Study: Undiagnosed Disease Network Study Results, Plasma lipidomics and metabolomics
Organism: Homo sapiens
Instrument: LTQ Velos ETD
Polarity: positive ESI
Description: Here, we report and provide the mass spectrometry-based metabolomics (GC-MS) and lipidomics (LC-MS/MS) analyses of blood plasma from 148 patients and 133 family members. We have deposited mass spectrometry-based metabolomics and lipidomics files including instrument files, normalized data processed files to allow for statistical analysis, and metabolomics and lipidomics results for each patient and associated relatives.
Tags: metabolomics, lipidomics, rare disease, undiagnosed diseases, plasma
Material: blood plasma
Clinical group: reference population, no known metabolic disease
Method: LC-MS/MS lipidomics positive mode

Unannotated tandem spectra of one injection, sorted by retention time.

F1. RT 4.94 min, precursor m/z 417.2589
99.138 ... 14 | 109.147 ... 5 | 113.092 ... 9 | 123.147 ... 10 | 125.130 ... 4 | 137.133 ... 4 | 153.181 ... 5 | 157.084 ... 12 | 169.135 ... 6 | 181.216 ... 4 | 213.146 ... 5 | 227.233 ... 4 | 243.217 ... 4 | 288.300 ... 6 | 341.126 ... 17 | 355.241 ... 7 | 358.207 ... 8 | 367.350 ... 5 | 373.294 ... 9 | 383.156 ... 34 | 399.367 ... 11 | 401.253 ... 100

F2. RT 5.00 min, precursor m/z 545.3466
269.208 ... 9 | 323.236 ... 15 | 355.241 ... 9 | 357.251 ... 12 | 393.103 ... 15 | 394.074 ... 18 | 415.293 ... 23 | 441.357 ... 10 | 449.026 ... 19 | 450.127 ... 32 | 457.293 ... 21 | 468.424 ... 25 | 469.401 ... 15 | 485.353 ... 20 | 487.383 ... 27 | 499.431 ... 11 | 501.421 ... 15 | 509.367 ... 14 | 510.291 ... 27 | 526.436 ... 15 | 527.373 ... 100 | 528.326 ... 45

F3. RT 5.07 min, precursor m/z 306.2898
99.138 ... 8 | 115.112 ... 7 | 123.115 ... 8 | 157.085 ... 5 | 169.206 ... 16 | 183.170 ... 6 | 185.167 ... 5 | 201.184 ... 5 | 207.203 ... 12 | 208.228 ... 5 | 242.122 ... 5 | 243.235 ... 18 | 247.240 ... 5 | 248.162 ... 6 | 260.313 ... 13 | 264.231 ... 7 | 270.162 ... 13 | 271.173 ... 21 | 278.226 ... 7 | 287.328 ... 7 | 288.215 ... 97 | 289.247 ... 100

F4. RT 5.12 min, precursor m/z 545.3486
371.272 ... 10 | 385.256 ... 11 | 393.069 ... 65 | 394.105 ... 42 | 415.194 ... 17 | 425.285 ... 10 | 447.059 ... 13 | 449.120 ... 89 | 450.205 ... 100 | 457.335 ... 12 | 468.438 ... 17 | 469.396 ... 14 | 485.445 ... 21 | 486.457 ... 16 | 487.337 ... 22 | 489.132 ... 21 | 499.383 ... 13 | 509.398 ... 15 | 510.279 ... 16 | 526.790 ... 42 | 527.427 ... 81 | 528.335 ... 41

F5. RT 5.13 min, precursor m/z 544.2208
353.159 ... 3 | 371.243 ... 4 | 393.085 ... 63 | 413.271 ... 3 | 414.373 ... 3 | 423.245 ... 3 | 449.151 ... 100 | 455.358 ... 3 | 467.349 ... 22 | 468.358 ... 8 | 481.270 ... 5 | 484.243 ... 5 | 485.405 ... 14 | 486.371 ... 6 | 487.326 ... 3 | 488.158 ... 16 | 497.276 ... 2 | 499.394 ... 4 | 509.168 ... 22 | 525.456 ... 9 | 526.488 ... 20 | 527.324 ... 40

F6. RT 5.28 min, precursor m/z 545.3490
258.737 ... 3 | 278.204 ... 3 | 300.336 ... 6 | 322.072 ... 8 | 343.207 ... 3 | 343.921 ... 9 | 387.871 ... 3 | 415.268 ... 3 | 457.309 ... 6 | 467.563 ... 3 | 469.503 ... 4 | 485.099 ... 9 | 487.307 ... 4 | 501.378 ... 3 | 507.461 ... 4 | 509.421 ... 3 | 510.349 ... 5 | 526.477 ... 5 | 527.462 ... 30 | 528.412 ... 13 | 536.239 ... 100 | 536.983 ... 28

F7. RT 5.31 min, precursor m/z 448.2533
97.082 ... 11 | 109.080 ... 11 | 111.063 ... 10 | 113.145 ... 12 | 115.092 ... 18 | 141.133 ... 16 | 157.069 ... 11 | 169.176 ... 36 | 187.184 ... 9 | 204.197 ... 13 | 318.306 ... 34 | 371.262 ... 11 | 385.136 ... 12 | 388.346 ... 16 | 402.388 ... 11 | 403.333 ... 17 | 411.389 ... 18 | 412.508 ... 23 | 413.263 ... 23 | 429.447 ... 63 | 430.452 ... 100 | 431.300 ... 86

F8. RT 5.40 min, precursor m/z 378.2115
84.997 ... 16 | 95.074 ... 13 | 97.111 ... 45 | 99.011 ... 84 | 101.050 ... 36 | 109.126 ... 18 | 111.086 ... 41 | 113.091 ... 50 | 115.102 ... 61 | 139.111 ... 15 | 141.139 ... 32 | 155.168 ... 26 | 157.043 ... 52 | 171.104 ... 14 | 231.143 ... 15 | 248.129 ... 43 | 318.185 ... 32 | 322.105 ... 19 | 342.351 ... 14 | 343.152 ... 26 | 360.362 ... 100 | 361.171 ... 66

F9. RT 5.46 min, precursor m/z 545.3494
215.165 ... 8 | 229.151 ... 7 | 296.998 ... 7 | 329.280 ... 7 | 343.922 ... 7 | 345.112 ... 8 | 355.349 ... 11 | 374.982 ... 7 | 415.313 ... 17 | 447.246 ... 14 | 457.273 ... 18 | 471.449 ... 9 | 481.290 ... 7 | 485.292 ... 16 | 487.260 ... 9 | 501.384 ... 13 | 509.366 ... 14 | 510.297 ... 21 | 526.386 ... 16 | 527.419 ... 100 | 528.354 ... 50 | 536.337 ... 49

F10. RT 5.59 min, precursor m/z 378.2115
97.116 ... 30 | 99.068 ... 48 | 101.092 ... 30 | 111.148 ... 32 | 113.082 ... 25 | 115.157 ... 71 | 123.124 ... 37 | 125.151 ... 17 | 137.136 ... 16 | 139.160 ... 17 | 141.072 ... 39 | 157.153 ... 57 | 171.173 ... 17 | 181.170 ... 18 | 248.207 ... 43 | 290.284 ... 15 | 318.396 ... 22 | 342.307 ... 18 | 343.278 ... 24 | 359.355 ... 31 | 360.304 ... 100 | 361.327 ... 78

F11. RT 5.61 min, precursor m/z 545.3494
197.084 ... 4 | 229.236 ... 4 | 272.303 ... 89 | 273.277 ... 100 | 274.333 ... 16 | 299.269 ... 4 | 339.282 ... 4 | 415.232 ... 8 | 427.463 ... 4 | 457.260 ... 5 | 467.687 ... 4 | 482.383 ... 4 | 485.189 ... 6 | 487.345 ... 5 | 492.461 ... 4 | 499.364 ... 4 | 509.439 ... 7 | 510.395 ... 8 | 513.376 ... 4 | 527.420 ... 32 | 528.375 ... 15 | 536.065 ... 4

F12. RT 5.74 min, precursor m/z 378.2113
95.063 ... 26 | 97.059 ... 36 | 99.042 ... 69 | 111.018 ... 31 | 115.014 ... 50 | 123.119 ... 33 | 125.143 ... 11 | 139.098 ... 15 | 142.161 ... 23 | 157.131 ... 30 | 159.083 ... 15 | 231.059 ... 13 | 248.119 ... 30 | 318.198 ... 15 | 319.304 ... 14 | 336.323 ... 12 | 342.282 ... 23 | 343.166 ... 29 | 359.329 ... 48 | 360.324 ... 100 | 361.297 ... 60 | 378.210 ... 43

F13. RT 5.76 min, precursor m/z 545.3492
181.088 ... 10 | 184.054 ... 18 | 227.223 ... 13 | 251.181 ... 13 | 255.236 ... 10 | 256.938 ... 10 | 312.175 ... 10 | 345.331 ... 10 | 355.359 ... 13 | 413.304 ... 12 | 444.740 ... 15 | 457.267 ... 27 | 483.397 ... 17 | 485.493 ... 24 | 487.407 ... 14 | 499.695 ... 13 | 509.408 ... 15 | 510.414 ... 19 | 515.421 ... 11 | 526.391 ... 26 | 527.437 ... 100 | 528.424 ... 94

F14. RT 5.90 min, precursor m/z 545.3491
256.230 ... 9 | 269.159 ... 8 | 273.158 ... 7 | 317.163 ... 7 | 367.188 ... 9 | 391.287 ... 11 | 401.292 ... 7 | 415.253 ... 15 | 451.433 ... 12 | 457.406 ... 22 | 463.850 ... 10 | 483.519 ... 10 | 485.448 ... 10 | 486.733 ... 8 | 487.459 ... 14 | 499.156 ... 23 | 509.399 ... 14 | 510.400 ... 47 | 524.102 ... 8 | 526.456 ... 28 | 527.511 ... 100 | 528.389 ... 41

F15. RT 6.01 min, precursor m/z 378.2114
99.059 ... 55 | 101.113 ... 22 | 109.119 ... 12 | 111.115 ... 22 | 113.110 ... 30 | 115.077 ... 30 | 123.129 ... 17 | 141.097 ... 27 | 155.098 ... 11 | 157.133 ... 25 | 248.157 ... 31 | 289.296 ... 16 | 290.198 ... 11 | 318.294 ... 31 | 321.150 ... 11 | 322.168 ... 13 | 327.160 ... 10 | 332.364 ... 12 | 343.287 ... 19 | 359.350 ... 26 | 360.296 ... 100 | 361.186 ... 55

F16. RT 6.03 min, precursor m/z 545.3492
98.106 ... 6 | 104.107 ... 42 | 105.110 ... 21 | 184.073 ... 100 | 185.077 ... 36 | 186.078 ... 37 | 187.080 ... 7 | 216.970 ... 5 | 374.197 ... 5 | 406.092 ... 5 | 412.758 ... 5 | 471.169 ... 6 | 490.835 ... 6 | 494.697 ... 6 | 527.329 ... 8

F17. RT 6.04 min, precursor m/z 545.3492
123.093 ... 3 | 169.087 ... 3 | 184.098 ... 16 | 185.020 ... 4 | 186.187 ... 7 | 259.756 ... 3 | 312.376 ... 3 | 355.424 ... 3 | 415.403 ... 7 | 429.312 ... 3 | 439.268 ... 3 | 441.299 ... 3 | 483.316 ... 3 | 485.393 ... 7 | 487.437 ... 5 | 499.392 ... 4 | 503.138 ... 2 | 509.530 ... 5 | 510.405 ... 7 | 526.405 ... 100 | 527.395 ... 72 | 528.359 ... 16

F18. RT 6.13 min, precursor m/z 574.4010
157.087 ... 10 | 167.164 ... 14 | 169.173 ... 9 | 267.177 ... 9 | 313.309 ... 9 | 355.278 ... 9 | 385.358 ... 12 | 400.849 ... 9 | 444.284 ... 13 | 460.307 ... 9 | 485.564 ... 9 | 497.299 ... 18 | 513.423 ... 10 | 521.298 ... 9 | 523.396 ... 12 | 529.552 ... 14 | 538.379 ... 17 | 539.395 ... 91 | 555.602 ... 47 | 556.611 ... 86 | 557.446 ... 100 | 562.870 ... 10

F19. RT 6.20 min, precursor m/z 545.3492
231.163 ... 10 | 233.261 ... 7 | 311.334 ... 7 | 377.114 ... 14 | 397.400 ... 19 | 405.236 ... 15 | 413.316 ... 8 | 415.415 ... 17 | 445.287 ... 10 | 468.231 ... 16 | 469.165 ... 13 | 471.559 ... 7 | 484.405 ... 27 | 485.201 ... 22 | 487.395 ... 24 | 499.531 ... 15 | 509.514 ... 16 | 511.340 ... 7 | 518.488 ... 7 | 526.311 ... 12 | 527.474 ... 100 | 528.538 ... 30

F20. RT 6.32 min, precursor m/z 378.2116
85.092 ... 13 | 99.053 ... 38 | 101.081 ... 17 | 111.051 ... 17 | 113.102 ... 28 | 115.064 ... 40 | 123.116 ... 26 | 137.144 ... 10 | 139.086 ... 9 | 141.091 ... 28 | 149.160 ... 9 | 157.138 ... 33 | 248.227 ... 30 | 290.224 ... 10 | 304.235 ... 11 | 318.278 ... 17 | 320.282 ... 10 | 342.375 ... 18 | 343.230 ... 19 | 359.295 ... 48 | 360.239 ... 100 | 361.160 ... 60

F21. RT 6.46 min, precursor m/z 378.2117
85.113 ... 14 | 97.113 ... 31 | 99.065 ... 49 | 101.031 ... 21 | 109.090 ... 11 | 111.065 ... 29 | 113.079 ... 25 | 115.040 ... 43 | 123.137 ... 34 | 137.163 ... 11 | 141.050 ... 27 | 151.145 ... 13 | 157.058 ... 27 | 159.209 ... 11 | 248.174 ... 32 | 318.246 ... 20 | 332.282 ... 11 | 341.321 ... 11 | 342.274 ... 14 | 359.350 ... 39 | 360.294 ... 100 | 361.152 ... 71

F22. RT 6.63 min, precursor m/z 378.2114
99.079 ... 46 | 109.150 ... 9 | 111.132 ... 10 | 115.098 ... 29 | 125.159 ... 7 | 131.084 ... 7 | 137.161 ... 8 | 141.176 ... 12 | 155.157 ... 5 | 157.036 ... 22 | 159.151 ... 6 | 230.956 ... 6 | 248.167 ... 33 | 249.136 ... 7 | 251.274 ... 5 | 315.291 ... 7 | 318.294 ... 12 | 342.394 ... 8 | 343.273 ... 12 | 359.386 ... 37 | 360.347 ... 100 | 361.380 ... 36

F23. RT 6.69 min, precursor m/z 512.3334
184.114 ... 19 | 494.371 ... 100 | 495.391 ... 20

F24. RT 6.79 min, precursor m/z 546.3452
104.107 ... 44 | 105.110 ... 14 | 184.073 ... 100 | 185.077 ... 34 | 186.078 ... 16 | 527.333 ... 4 | 528.334 ... 10 | 546.344 ... 33

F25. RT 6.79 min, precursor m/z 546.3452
184.098 ... 28 | 185.103 ... 8 | 186.151 ... 2 | 526.469 ... 2 | 527.398 ... 100 | 528.374 ... 44 | 529.393 ... 15

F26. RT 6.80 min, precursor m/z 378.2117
85.097 ... 10 | 99.108 ... 40 | 111.150 ... 27 | 113.072 ... 26 | 123.086 ... 35 | 125.154 ... 12 | 137.160 ... 10 | 141.007 ... 32 | 157.122 ... 47 | 195.193 ... 13 | 248.211 ... 29 | 289.280 ... 11 | 301.337 ... 10 | 315.308 ... 11 | 318.397 ... 17 | 327.286 ... 10 | 332.304 ... 13 | 341.364 ... 9 | 342.282 ... 15 | 343.189 ... 15 | 360.316 ... 100 | 361.316 ... 66

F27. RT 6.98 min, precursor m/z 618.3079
499.362 ... 3 | 502.327 ... 5 | 558.374 ... 100 | 561.211 ... 39 | 562.219 ... 25 | 599.517 ... 4 | 600.523 ... 4 | 601.421 ... 3

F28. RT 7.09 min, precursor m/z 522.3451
184.120 ... 7 | 223.195 ... 7 | 263.282 ... 5 | 345.348 ... 6 | 359.384 ... 6 | 373.379 ... 6 | 375.414 ... 9 | 376.386 ... 5 | 377.363 ... 7 | 391.470 ... 6 | 439.502 ... 6 | 449.460 ... 6 | 457.461 ... 61 | 458.447 ... 41 | 459.467 ... 7 | 461.189 ... 49 | 467.461 ... 51 | 468.441 ... 38 | 485.474 ... 96 | 486.447 ... 72 | 503.474 ... 100 | 504.453 ... 94

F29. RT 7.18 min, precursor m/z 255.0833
126.944 ... 2 | 137.161 ... 5 | 153.198 ... 7 | 167.210 ... 13 | 177.115 ... 3 | 179.132 ... 4 | 181.133 ... 6 | 191.224 ... 4 | 193.230 ... 3 | 194.110 ... 3 | 195.154 ... 53 | 197.221 ... 7 | 198.186 ... 3 | 199.178 ... 6 | 209.112 ... 25 | 213.060 ... 17 | 219.180 ... 27 | 227.270 ... 7 | 236.210 ... 8 | 237.182 ... 100

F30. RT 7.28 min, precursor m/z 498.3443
184.058 ... 98 | 185.042 ... 29 | 186.049 ... 9 | 479.345 ... 100 | 480.332 ... 41

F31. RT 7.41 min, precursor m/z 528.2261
159.060 ... 3 | 184.017 ... 7 | 215.184 ... 4 | 241.196 ... 37 | 258.029 ... 4 | 271.248 ... 9 | 283.265 ... 2 | 322.201 ... 28 | 335.256 ... 6 | 377.083 ... 25 | 378.241 ... 91 | 387.266 ... 4 | 430.249 ... 4 | 433.222 ... 18 | 448.320 ... 30 | 469.325 ... 6 | 472.182 ... 100 | 472.829 ... 3 | 493.381 ... 2 | 509.438 ... 4 | 510.429 ... 21 | 511.380 ... 9

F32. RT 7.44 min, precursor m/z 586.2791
283.226 ... 3 | 361.246 ... 22 | 362.310 ... 5 | 526.436 ... 3 | 528.266 ... 100 | 551.419 ... 4 | 567.513 ... 6 | 568.524 ... 9 | 569.447 ... 12

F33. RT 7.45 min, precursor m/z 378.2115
83.071 ... 10 | 97.126 ... 26 | 99.100 ... 47 | 101.115 ... 17 | 113.113 ... 31 | 115.096 ... 31 | 141.051 ... 30 | 142.170 ... 12 | 155.191 ... 17 | 157.167 ... 32 | 159.149 ... 18 | 220.173 ... 12 | 248.159 ... 21 | 289.767 ... 13 | 321.103 ... 28 | 322.173 ... 66 | 341.292 ... 10 | 342.418 ... 10 | 343.270 ... 21 | 360.323 ... 88 | 361.345 ... 100 | 378.212 ... 57

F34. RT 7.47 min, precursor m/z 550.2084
198.092 ... 5 | 375.415 ... 5 | 377.255 ... 4 | 419.367 ... 4 | 435.339 ... 4 | 455.159 ... 57 | 461.371 ... 4 | 485.538 ... 3 | 487.423 ... 5 | 488.260 ... 4 | 489.329 ... 15 | 490.314 ... 12 | 491.312 ... 100 | 495.473 ... 4 | 503.451 ... 4 | 507.429 ... 5 | 513.468 ... 14 | 514.397 ... 6 | 515.351 ... 4 | 531.449 ... 43 | 532.410 ... 26 | 533.367 ... 9

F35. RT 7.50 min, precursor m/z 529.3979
184.072 ... 100 | 185.056 ... 17 | 511.495 ... 47 | 512.437 ... 65 | 529.394 ... 4

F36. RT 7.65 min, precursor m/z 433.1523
159.076 ... 3 | 215.153 ... 11 | 223.079 ... 10 | 244.987 ... 9 | 271.272 ... 10 | 279.133 ... 27 | 321.048 ... 30 | 335.211 ... 83 | 377.114 ... 100 | 414.282 ... 2 | 415.408 ... 8 | 416.308 ... 4

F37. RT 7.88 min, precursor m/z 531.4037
104.107 ... 44 | 105.110 ... 13 | 116.047 ... 2 | 135.114 ... 2 | 176.178 ... 2 | 184.073 ... 100 | 185.077 ... 41 | 186.077 ... 27 | 319.393 ... 3 | 345.955 ... 2 | 470.268 ... 3 | 495.425 ... 3 | 513.390 ... 13 | 513.466 ... 3

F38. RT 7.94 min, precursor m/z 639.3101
337.024 ... 3 | 338.027 ... 3 | 339.028 ... 2 | 393.086 ... 6 | 394.089 ... 9 | 395.091 ... 7 | 470.120 ... 3 | 471.123 ... 2 | 525.179 ... 3 | 526.183 ... 18 | 527.186 ... 30 | 581.241 ... 2 | 582.245 ... 32 | 583.248 ... 100 | 639.310 ... 16

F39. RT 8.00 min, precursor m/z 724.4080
293.105 ... 18 | 307.174 ... 23 | 420.242 ... 19 | 495.232 ... 16 | 578.385 ... 20 | 619.898 ... 16 | 636.568 ... 18 | 637.604 ... 31 | 649.395 ... 16 | 662.790 ... 19 | 663.558 ... 43 | 664.552 ... 30 | 665.480 ... 21 | 666.584 ... 46 | 671.567 ... 18 | 675.656 ... 19 | 679.511 ... 21 | 680.852 ... 16 | 705.670 ... 51 | 706.625 ... 88 | 707.578 ... 100 | 716.081 ... 31

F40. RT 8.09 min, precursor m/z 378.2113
97.103 ... 11 | 99.106 ... 12 | 113.105 ... 11 | 115.055 ... 10 | 123.149 ... 6 | 137.163 ... 3 | 142.185 ... 4 | 157.125 ... 11 | 195.133 ... 8 | 231.249 ... 4 | 248.043 ... 5 | 265.235 ... 3 | 287.072 ... 3 | 290.240 ... 3 | 301.295 ... 4 | 318.283 ... 4 | 319.242 ... 100 | 320.233 ... 7 | 342.267 ... 3 | 343.268 ... 9 | 360.317 ... 21 | 361.296 ... 19

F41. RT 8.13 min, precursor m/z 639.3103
337.025 ... 2 | 338.027 ... 3 | 359.215 ... 2 | 361.229 ... 2 | 393.086 ... 4 | 394.089 ... 8 | 395.091 ... 7 | 471.118 ... 3 | 525.180 ... 2 | 526.183 ... 16 | 527.186 ... 31 | 582.245 ... 21 | 583.248 ... 100 | 639.311 ... 17

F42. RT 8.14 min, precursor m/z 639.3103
359.178 ... 5 | 527.343 ... 4 | 581.263 ... 3 | 582.336 ... 24 | 583.327 ... 100 | 621.501 ... 3

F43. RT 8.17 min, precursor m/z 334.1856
97.022 ... 23 | 99.115 ... 17 | 101.070 ... 23 | 109.142 ... 10 | 113.130 ... 20 | 115.101 ... 23 | 123.015 ... 6 | 131.069 ... 8 | 141.143 ... 9 | 143.085 ... 6 | 149.048 ... 14 | 157.028 ... 11 | 167.172 ... 10 | 169.062 ... 17 | 171.144 ... 25 | 204.213 ... 7 | 215.213 ... 15 | 274.096 ... 14 | 288.260 ... 8 | 299.219 ... 14 | 316.243 ... 65 | 317.254 ... 100

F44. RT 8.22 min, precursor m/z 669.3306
181.026 ... 19 | 189.031 ... 3 | 227.047 ... 3 | 245.093 ... 8 | 283.109 ... 12 | 313.120 ... 31 | 339.172 ... 3 | 353.187 ... 3 | 369.182 ... 100 | 383.198 ... 3 | 501.143 ... 4 | 557.206 ... 53 | 613.269 ... 84 | 669.331 ... 32

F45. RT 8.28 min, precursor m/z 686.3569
386.332 ... 5 | 401.348 ... 4 | 468.150 ... 3 | 569.505 ... 2 | 626.109 ... 3 | 651.443 ... 4 | 667.803 ... 2 | 668.794 ... 14 | 669.481 ... 100

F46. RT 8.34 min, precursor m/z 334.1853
97.083 ... 44 | 101.135 ... 25 | 109.141 ... 15 | 111.097 ... 17 | 113.069 ... 25 | 123.121 ... 15 | 141.002 ... 17 | 143.117 ... 10 | 149.033 ... 18 | 151.128 ... 10 | 152.188 ... 9 | 157.111 ... 14 | 167.162 ... 10 | 169.071 ... 29 | 171.165 ... 36 | 215.016 ... 20 | 271.242 ... 9 | 274.287 ... 13 | 275.121 ... 12 | 299.130 ... 32 | 316.199 ... 74 | 317.169 ... 100

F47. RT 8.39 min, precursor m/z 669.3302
181.026 ... 16 | 189.031 ... 3 | 227.046 ... 2 | 245.093 ... 7 | 283.109 ... 11 | 313.119 ... 30 | 339.171 ... 3 | 353.187 ... 3 | 369.182 ... 100 | 383.200 ... 2 | 501.143 ... 4 | 557.206 ... 54 | 613.268 ... 99 | 669.327 ... 44

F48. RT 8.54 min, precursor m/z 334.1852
97.103 ... 36 | 101.088 ... 33 | 109.144 ... 20 | 111.131 ... 18 | 113.077 ... 33 | 115.094 ... 18 | 123.063 ... 19 | 141.176 ... 10 | 149.114 ... 20 | 155.198 ... 10 | 157.150 ... 27 | 167.131 ... 15 | 169.160 ... 14 | 171.184 ... 26 | 215.186 ... 26 | 257.186 ... 11 | 271.273 ... 10 | 274.162 ... 26 | 276.221 ... 17 | 299.039 ... 30 | 316.167 ... 89 | 317.194 ... 100

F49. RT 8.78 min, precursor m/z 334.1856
99.115 ... 22 | 101.102 ... 34 | 109.094 ... 21 | 111.089 ... 15 | 113.103 ... 30 | 115.123 ... 19 | 123.111 ... 14 | 141.094 ... 17 | 149.113 ... 25 | 157.131 ... 20 | 167.193 ... 19 | 169.170 ... 40 | 171.106 ... 37 | 204.226 ... 10 | 215.134 ... 14 | 257.303 ... 13 | 274.310 ... 18 | 276.108 ... 10 | 299.293 ... 14 | 306.317 ... 10 | 316.248 ... 87 | 317.195 ... 100

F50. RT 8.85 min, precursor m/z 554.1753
103.039 ... 36 | 107.081 ... 34 | 118.912 ... 39 | 123.041 ... 100 | 133.086 ... 80 | 135.929 ... 37 | 181.083 ... 57 | 213.994 ... 40 | 224.255 ... 44 | 229.049 ... 37 | 242.788 ... 37 | 244.756 ... 34 | 255.232 ... 42 | 274.081 ... 35 | 283.264 ... 46 | 346.875 ... 30 | 471.880 ... 34 | 492.057 ... 34

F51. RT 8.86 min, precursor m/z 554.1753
251.191 ... 4 | 307.142 ... 4 | 309.230 ... 9 | 337.179 ... 5 | 379.301 ... 5 | 381.285 ... 5 | 421.282 ... 4 | 423.288 ... 9 | 424.330 ... 6 | 465.404 ... 7 | 480.318 ... 4 | 491.472 ... 4 | 493.394 ... 10 | 494.316 ... 9 | 495.441 ... 6 | 496.461 ... 8 | 508.330 ... 4 | 518.492 ... 5 | 519.409 ... 8 | 535.471 ... 23 | 536.481 ... 32 | 537.484 ... 100

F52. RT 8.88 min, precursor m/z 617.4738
335.285 ... 3 | 337.270 ... 51 | 339.258 ... 100 | 487.311 ... 3 | 557.389 ... 3 | 559.446 ... 4 | 598.443 ... 3 | 599.474 ... 14 | 600.447 ... 3

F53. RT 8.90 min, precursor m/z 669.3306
181.026 ... 17 | 189.031 ... 3 | 227.047 ... 3 | 245.093 ... 8 | 283.109 ... 12 | 313.119 ... 32 | 339.172 ... 3 | 353.188 ... 3 | 369.182 ... 100 | 383.198 ... 3 | 501.143 ... 4 | 557.206 ... 54 | 613.268 ... 94 | 669.330 ... 40

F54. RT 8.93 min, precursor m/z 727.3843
267.096 ... 18 | 295.225 ... 20 | 311.280 ... 18 | 323.318 ... 19 | 367.153 ... 22 | 409.124 ... 31 | 437.255 ... 18 | 483.346 ... 27 | 537.328 ... 22 | 539.358 ... 26 | 597.393 ... 63 | 629.474 ... 19 | 639.505 ... 23 | 653.451 ... 33 | 666.467 ... 31 | 667.535 ... 57 | 669.470 ... 70 | 683.542 ... 22 | 708.599 ... 31 | 709.572 ... 100 | 710.629 ... 23 | 718.055 ... 20

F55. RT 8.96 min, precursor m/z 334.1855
97.004 ... 27 | 99.112 ... 21 | 101.128 ... 27 | 113.152 ... 20 | 123.099 ... 15 | 149.130 ... 10 | 155.172 ... 11 | 157.101 ... 23 | 167.157 ... 22 | 169.100 ... 20 | 171.156 ... 25 | 204.209 ... 12 | 215.262 ... 23 | 248.115 ... 9 | 257.245 ... 22 | 271.280 ... 14 | 274.258 ... 26 | 276.177 ... 13 | 298.149 ... 13 | 299.183 ... 17 | 316.247 ... 76 | 317.199 ... 100

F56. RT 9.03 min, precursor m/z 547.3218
97.065 ... 2 | 104.107 ... 56 | 105.110 ... 9 | 109.101 ... 2 | 133.086 ... 3 | 146.982 ... 11 | 341.304 ... 4 | 342.309 ... 4 | 487.279 ... 57 | 488.283 ... 100 | 511.414 ... 4 | 529.421 ... 6

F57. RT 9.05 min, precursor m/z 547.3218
417.340 ... 3 | 487.280 ... 100 | 488.275 ... 42 | 511.359 ... 3 | 528.387 ... 7 | 529.415 ... 27 | 530.330 ... 5

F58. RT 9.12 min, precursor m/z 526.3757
184.129 ... 23 | 185.109 ... 7 | 507.469 ... 100 | 508.369 ... 17

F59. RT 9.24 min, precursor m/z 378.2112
95.102 ... 15 | 97.093 ... 45 | 99.033 ... 80 | 101.089 ... 26 | 111.053 ... 27 | 112.985 ... 37 | 115.132 ... 36 | 123.086 ... 33 | 139.162 ... 17 | 151.129 ... 10 | 157.075 ... 45 | 191.172 ... 10 | 195.196 ... 16 | 231.150 ... 13 | 248.176 ... 26 | 289.325 ... 16 | 318.313 ... 19 | 342.364 ... 11 | 343.258 ... 23 | 359.339 ... 23 | 360.277 ... 100 | 361.247 ... 98

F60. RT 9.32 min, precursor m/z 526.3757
184.066 ... 24 | 185.177 ... 8 | 186.148 ... 5 | 506.439 ... 4 | 507.434 ... 43 | 508.419 ... 100 | 509.398 ... 8
